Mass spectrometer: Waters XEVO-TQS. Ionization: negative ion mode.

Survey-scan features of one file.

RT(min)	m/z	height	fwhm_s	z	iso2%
10.21	125.476	2.2e6	18	-	-
10.21	252.813	1.7e6	21	-	-
10.21	313.182	1.7e6	26	-	-
10.21	340.965	1.6e6	24	-	-
10.25	172.980	2.3e6	47	-	-
10.25	268.882	2.2e6	63	-	-
10.25	340.453	2.1e6	50	-	-
10.25	312.798	2.1e6	26	-	-
10.25	76.753	1.9e6	61	-	-
10.25	77.201	1.7e6	74	-	-
10.25	480.131	1.6e6	21	-	-
10.30	256.718	2.5e6	40	-	-
10.30	269.266	2.3e6	53	-	-
10.30	341.029	1.9e6	61	-	-
10.30	226.886	1.9e6	69	-	-
10.30	160.688	1.6e6	26	-	-
10.34	297.434	4.9e6	16	-	-
10.34	252.749	2.5e6	40	-	-
10.34	118.689	2.3e6	74	-	-
10.34	95.320	2.1e6	90	-	-
10.34	77.009	2.1e6	16	-	-
10.38	119.073	3.7e6	13	-	-
10.38	241.226	3.5e6	42	-	-
10.38	267.025	2.2e6	40	-	-
10.38	297.882	2.2e6	26	-	-
10.38	480.259	2.1e6	24	-	-
10.38	313.246	2.1e6	50	-	-
10.38	179.767	2.1e6	53	-	-
10.38	340.581	2.1e6	37	-	-
10.38	266.897	2.1e6	66	-	-
10.38	313.310	2.0e6	63	-	-
10.38	298.202	1.8e6	32	-	-
10.38	310.429	1.6e6	50	-	-
10.43	267.089	3.5e6	29	-	-
10.43	123.491	2.4e6	47	-	-
10.43	268.754	2.4e6	26	-	-
10.43	296.474	2.3e6	53	-	-
10.43	576.340	2.2e6	24	-	-
10.43	125.412	2.2e6	32	-	-
10.43	313.118	2.2e6	26	-	-
10.43	241.034	2.1e6	40	-	-
10.43	341.285	2.1e6	53	-	-
10.43	269.202	2.0e6	24	-	-
10.43	172.852	1.7e6	26	-	-
10.43	421.816	1.4e6	26	-	-
10.43	452.030	1.2e6	32	-	-
10.47	326.690	3.1e6	50	-	-
10.47	241.162	2.8e6	105	-	-
10.47	326.754	2.6e6	97	-	-
10.47	119.201	2.1e6	95	-	-
10.47	266.961	1.8e6	16	-	-
10.47	480.195	1.6e6	32	-	-
10.47	280.661	1.3e6	24	-	-
10.52	339.813	3.8e6	24	-	-
10.52	268.946	2.7e6	34	-	-
10.52	326.561	2.7e6	82	-	-
10.52	124.195	2.7e6	63	-	-
10.52	312.606	2.6e6	66	-	-
10.52	480.067	2.3e6	29	-	-
10.52	159.024	1.8e6	21	-	-
10.52	479.683	1.8e6	40	-	-
10.52	76.561	1.6e6	79	-	-
10.52	298.266	1.6e6	34	-	-
10.56	118.881	2.5e6	142	-	-
10.56	212.993	2.2e6	66	-	-
10.56	253.261	2.1e6	26	-	-
10.56	451.966	2.1e6	29	-	-
10.56	284.822	2.0e6	55	-	-
10.56	203.518	1.8e6	61	-	-
10.60	269.330	2.6e6	29	-	-
10.60	240.906	1.7e6	18	-	-
10.60	340.709	1.6e6	32	-	-
10.65	269.074	3.4e6	55	-	-
10.65	284.694	2.6e6	103	-	-
10.65	119.137	2.5e6	53	-	-
10.65	267.154	2.1e6	69	-	-
10.65	267.282	2.0e6	32	-	-
10.69	326.433	5.6e6	34	-	-
10.69	253.197	2.9e6	61	-	-
10.69	253.133	2.6e6	34	-	-
10.69	280.981	2.4e6	92	-	-
10.69	146.603	2.2e6	32	-	-
10.69	226.822	2.1e6	34	-	-
10.73	449.661	6.3e6	216	-	-
10.73	280.853	3.2e6	119	-	-
10.73	179.831	2.5e6	148	-	-
10.73	198.845	2.3e6	16	-	-
10.73	340.645	2.3e6	40	-	-
10.73	479.747	2.1e6	18	-	-
10.73	297.690	1.6e6	18	-	-
10.78	141.225	3.5e6	32	-	-
10.78	327.330	2.9e6	90	-	-
10.78	227.078	2.6e6	45	-	-
10.78	452.222	2.5e6	16	-	-
10.78	77.137	2.4e6	58	-	-
10.78	147.179	2.3e6	34	-	-
10.78	227.270	2.2e6	50	-	-
10.78	140.521	1.8e6	63	-	-
10.82	451.198	5.1e6	84	-	-
10.82	298.074	2.7e6	53	-	-
10.82	324.449	2.5e6	74	-	-
10.82	119.265	2.2e6	26	-	-
10.82	123.427	2.0e6	42	-	-
10.82	312.734	1.9e6	29	-	-
10.82	214.594	1.8e6	21	-	-
10.82	451.838	1.6e6	42	-	-
10.82	340.965	1.4e6	16	-	-
10.87	450.942	5.6e6	32	-	-
10.87	479.363	4.5e6	145	-	-
10.87	180.279	2.7e6	58	-	-
10.87	61.451	2.5e6	100	-	-
10.87	147.115	2.1e6	76	-	-
10.87	452.094	2.1e6	84	-	-
10.87	266.833	2.0e6	63	-	-
10.87	223.877	1.8e6	24	-	-
10.87	298.010	1.7e6	21	-	-
10.87	156.975	1.6e6	26	-	-
10.87	479.811	1.6e6	21	-	-
10.91	297.626	3.6e6	26	-	-
10.91	241.290	2.5e6	24	-	-
10.91	281.237	2.3e6	69	-	-
10.91	313.182	2.3e6	42	-	-
10.91	451.774	2.2e6	26	-	-
10.91	452.350	2.1e6	42	-	-
10.91	94.424	1.8e6	40	-	-
10.91	253.326	1.8e6	29	-	-
10.91	452.158	1.8e6	32	-	-
10.95	281.301	2.7e6	50	-	-
10.95	253.005	2.4e6	47	-	-
10.95	576.468	2.3e6	18	-	-
10.95	341.093	2.0e6	24	-	-
10.95	451.966	2.0e6	18	-	-
10.95	267.218	1.7e6	26	-	-
10.95	209.920	1.6e6	18	-	-
11.00	478.467	8.1e6	235	-	-
11.00	76.689	2.7e6	61	-	-
11.00	180.215	2.6e6	69	-	-
11.00	205.887	2.6e6	29	-	-
11.00	297.946	2.3e6	32	-	-
11.00	280.789	2.0e6	18	-	-
11.00	341.157	1.9e6	21	-	-
11.00	205.951	1.9e6	16	-	-
11.04	340.005	3.9e6	148	-	-
11.04	340.389	3.9e6	45	-	-
11.04	451.710	3.2e6	76	-	-
11.04	269.138	3.0e6	229	-	-
11.04	179.959	2.7e6	40	-	-
11.04	180.023	2.5e6	84	-	-
11.04	312.606	2.1e6	16	-	-
11.04	421.111	2.1e6	16	-	-
11.04	146.667	2.0e6	21	-	-
11.04	298.202	1.6e6	11	-	-
11.09	478.787	4.0e6	198	-	-
11.09	313.054	3.4e6	116	-	-
11.09	178.422	2.7e6	116	-	-
11.09	223.621	2.4e6	26	-	-
11.09	452.222	1.7e6	13	-	-
11.09	632.540	1.6e6	26	-	-
11.09	298.714	1.5e6	24	-	-
11.13	311.454	1.1e7	195	-	-
11.13	338.468	2.4e6	90	-	-
11.13	420.919	1.8e6	32	-	-
11.13	216.707	1.8e6	24	-	-
11.17	179.895	3.0e6	95	-	-
11.17	452.414	2.7e6	34	-	-
11.17	227.142	2.4e6	71	-	-
11.17	281.430	2.4e6	40	-	-
11.17	203.582	2.1e6	26	-	-
11.17	118.689	2.0e6	29	-	-
11.17	421.047	1.9e6	63	-	-
11.17	327.458	1.8e6	13	-	-
11.17	269.202	1.6e6	26	-	-
11.22	451.582	4.4e6	58	-	-
11.22	326.690	3.0e6	129	-	-
11.22	479.683	2.8e6	32	-	-
11.22	268.882	1.7e6	21	-	-
11.22	158.896	1.7e6	32	-	-
11.22	140.521	1.6e6	24	-	-
11.26	125.476	2.8e6	29	-	-
11.26	256.718	2.4e6	32	-	-
11.26	422.200	2.1e6	32	-	-
11.26	341.029	2.0e6	29	-	-
11.26	340.965	1.5e6	21	-	-
11.31	451.326	5.5e6	40	-	-
11.31	451.006	4.8e6	84	-	-
11.31	326.946	3.0e6	192	-	-
11.31	479.619	3.0e6	100	-	-
11.31	269.266	2.9e6	32	-	-
11.31	281.237	2.6e6	42	-	-
11.31	118.881	2.1e6	50	-	-
11.31	285.079	1.7e6	26	-	-
11.35	339.877	3.6e6	221	-	-
11.35	341.221	2.6e6	18	-	-
11.35	227.206	2.5e6	76	-	-
11.35	179.767	2.5e6	100	-	-
11.35	76.881	2.1e6	21	-	-
11.39	451.518	5.0e6	95	-	-
11.39	180.151	2.9e6	132	-	-
11.39	296.474	2.1e6	18	-	-
11.39	340.901	1.9e6	16	-	-
